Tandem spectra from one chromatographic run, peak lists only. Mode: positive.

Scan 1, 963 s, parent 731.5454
729.5942 4
728.5493 3
727.5403 2
589.5506 5
587.5337 3
185.0755 5
184.0724 100
124.9983 3

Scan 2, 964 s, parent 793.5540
791.5620 4
790.5622 8
789.5935 2
786.6028 4
784.5715 4
783.5675 10
782.5654 18
746.4994 2
745.4676 4
652.5266 2
622.4836 5
621.4839 7
607.5500 3
606.5511 7
605.5502 12
186.0784 2
185.0747 12
184.0723 100
146.9811 5
125.0000 2

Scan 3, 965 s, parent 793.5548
793.5532 3
791.5692 5
790.5632 6
787.5983 3
786.6024 4
784.5774 2
783.5743 4
782.5659 15
746.4799 2
745.4619 3
622.4929 3
621.4830 5
606.5471 7
605.5503 11
185.0756 4
184.0731 100
146.9812 4

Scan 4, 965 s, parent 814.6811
814.6855 7
812.6115 17
811.5890 4
810.5836 6
805.5676 2
804.5464 6
628.5348 3
621.4836 2
207.9972 8
186.0760 4
185.0741 13
184.0728 100
146.9802 3
124.9985 3

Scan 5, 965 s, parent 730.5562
730.5597 14
728.5391 4
727.5215 6
726.5480 5
589.5565 5
587.5447 4
586.5226 7
585.5142 3
543.4800 4
185.0722 4
184.0721 100
124.9977 4

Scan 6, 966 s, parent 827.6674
827.6777 10
825.6405 12
825.5558 10
824.6338 11
824.5565 5
823.6387 7
808.5803 5
804.5346 5
783.5762 7
782.5524 6
647.4979 21
625.5239 10
621.4876 8
185.0772 9
184.0729 100
146.9796 21
125.0015 16

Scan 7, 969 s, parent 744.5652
744.5640 24
741.5701 4
740.5364 4
606.5484 8
605.5438 19
602.5208 3
601.5153 7
599.4985 3
265.2517 4
184.0721 100
95.0881 4

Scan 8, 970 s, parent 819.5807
817.6765 5
817.5977 7
816.5797 10
815.6927 5
809.5890 5
808.5762 14
805.5582 9
804.5480 15
771.4912 5
760.5328 4
757.5106 7
751.5733 5
747.5108 4
745.4786 6
651.5396 4
625.5335 6
622.4753 4
621.4851 7
186.0781 5
185.0736 5
184.0728 100
146.9819 17

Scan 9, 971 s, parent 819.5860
819.5972 11
817.7159 6
817.5791 9
816.5790 9
809.5783 10
808.5846 12
806.5388 5
805.5455 7
804.5505 27
783.5685 6
782.5692 5
772.4772 10
760.5310 7
759.5331 6
757.5021 5
647.4974 9
631.5553 6
621.4720 11
185.0773 11
184.0725 100
146.9820 17
124.9975 4

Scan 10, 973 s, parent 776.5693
776.5602 12
774.6205 22
729.5269 6
728.5146 5
512.3018 5
392.2934 9
389.3063 16
307.2945 5
294.3123 8
185.0752 8
184.0726 100
146.9865 15
124.9982 14

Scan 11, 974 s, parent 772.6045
772.5983 11
770.5709 20
770.5091 10
769.5579 4
768.5590 8
754.5203 4
729.5256 8
728.5175 9
725.5417 4
718.5772 4
706.5399 4
632.5629 4
631.5533 4
628.5264 4
627.5289 4
621.4946 4
185.0777 9
184.0727 100
164.0118 8
146.9795 11
125.0013 5
120.9623 11

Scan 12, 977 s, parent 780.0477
185.0744 3
184.0734 100
124.9998 3

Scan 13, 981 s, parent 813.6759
813.6816 11
811.5978 4
810.5906 13
809.5845 15
808.5797 2
754.5157 2
627.5339 4
207.9998 7
185.0754 15
184.0726 100
146.9829 10
124.9996 3
120.9682 2

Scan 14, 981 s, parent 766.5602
766.5659 30
764.5526 6
763.5927 11
762.5787 10
754.5377 13
732.5494 8
728.5115 25
707.5185 5
706.5359 13
648.5002 5
628.5293 5
627.5347 7
599.4966 6
577.5117 5
545.4567 7
279.2668 5
185.0705 5
184.0717 100
176.9903 5
164.0063 9
146.9810 25
120.9650 12

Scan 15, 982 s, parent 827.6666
825.6513 7
825.5553 6
824.6505 16
824.5428 8
823.6132 10
823.5065 6
728.5267 11
648.5091 9
647.4908 12
625.5104 6
515.2495 5
339.2787 6
185.0745 13
184.0718 100
167.9825 6
146.9787 28
125.0029 7

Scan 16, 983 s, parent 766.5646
766.5724 29
763.5992 7
762.5820 5
754.5341 11
733.5646 5
732.5600 9
729.5291 7
728.5206 17
725.5474 4
707.5364 6
706.5370 11
695.4539 4
629.5316 7
628.5484 5
627.5353 12
579.5284 5
279.2658 5
186.0793 6
185.0748 6
184.0738 100
164.0083 9
146.9823 26

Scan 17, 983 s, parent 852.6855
852.6802 18
850.6653 20
848.6392 7
783.6021 5
782.5593 7
754.5392 6
728.5032 6
185.0750 7
184.0733 100
146.9800 11

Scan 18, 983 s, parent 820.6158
820.6139 16
818.5974 10
817.6297 4
808.5751 7
806.5628 4
805.5576 5
804.5583 10
756.5341 4
755.5391 8
754.5367 13
633.5879 4
572.4707 6
571.4749 9
550.4743 4
549.4879 5
185.0768 14
184.0730 100
146.9807 25

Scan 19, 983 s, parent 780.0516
754.5344 2
389.3038 3
185.0755 4
184.0734 100
146.9812 3
124.9989 3

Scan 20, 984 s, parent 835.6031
835.6034 34
833.5861 11
832.5701 7
831.5598 6
808.5831 7
748.5038 7
747.4874 8
669.4390 5
652.5945 7
651.5234 14
621.4861 4
207.9961 6
185.0756 8
184.0731 100
146.9806 27

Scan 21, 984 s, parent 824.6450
824.6532 14
822.6341 23
822.5266 26
821.6104 5
821.5278 5
820.6022 5
766.5626 4
756.5336 6
755.5361 9
754.5310 12
695.4702 6
572.4633 7
571.4731 10
550.4952 6
549.4815 8
185.0744 4
184.0728 100
167.9750 4
146.9809 21
124.9988 4

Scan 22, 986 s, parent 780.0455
754.5377 2
389.3022 3
185.0769 7
184.0734 100
146.9813 7
124.9994 4

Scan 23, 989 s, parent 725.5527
725.5492 60
723.5237 11
669.4457 30
666.4868 21
585.5256 23
545.4534 22
543.4893 18
542.4919 28
524.4778 14
523.4712 29
390.2881 12
364.2643 19
361.2704 14
338.2739 13
337.2761 23
239.2365 13
185.0754 14
184.0731 100
146.9813 99

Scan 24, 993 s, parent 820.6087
818.6011 8
817.5805 6
816.6472 13
816.6132 5
816.5660 7
810.5969 6
756.5604 6
755.5375 20
754.5292 32
695.4573 11
638.5905 6
572.4743 11
571.4658 11
550.4833 7
549.4857 18
237.2184 8
198.9704 7
185.0777 12
184.0726 100
146.9819 38

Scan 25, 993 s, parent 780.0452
755.5369 3
754.5354 5
389.3020 2
185.0754 5
184.0733 100
146.9815 9
124.9982 3

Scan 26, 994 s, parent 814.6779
814.6805 5
812.6124 28
811.5995 4
810.5930 4
628.5366 4
627.5313 7
341.3044 5
207.9972 3
185.0763 12
184.0726 100
146.9830 3
125.0004 2

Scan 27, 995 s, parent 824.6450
822.6346 19
822.5237 35
821.6199 7
821.5108 5
820.6201 6
808.5823 5
756.5455 7
755.5364 17
754.5328 23
728.5143 5
695.4572 7
572.4662 7
571.4731 13
550.4931 8
549.4943 7
439.2248 5
185.0773 13
184.0728 100
167.9793 5
146.9813 30

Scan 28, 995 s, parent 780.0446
755.5233 3
754.5305 4
389.3017 4
185.0741 4
184.0727 100
146.9807 10
124.9996 4

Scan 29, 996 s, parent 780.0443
755.5424 6
754.5305 3
389.3058 4
185.0744 7
184.0733 100
146.9817 13
124.9987 2

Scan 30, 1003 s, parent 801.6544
801.6541 20
799.5389 10
798.6348 8
798.5640 6
797.6199 8
797.4788 7
780.5414 6
622.5118 13
621.4783 11
600.5041 6
599.4969 7
194.9999 9
185.0742 7
184.0726 100
146.9826 24
109.1003 6

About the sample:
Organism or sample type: Homo sapiens
Mass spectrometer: maXis
Sample: material: lung tissue; clinical group: cystic fibrosis; extract: ethyl acetate:methanol:water 2:2:1
Dataset: Cystic Fibrosis Human lung tissue
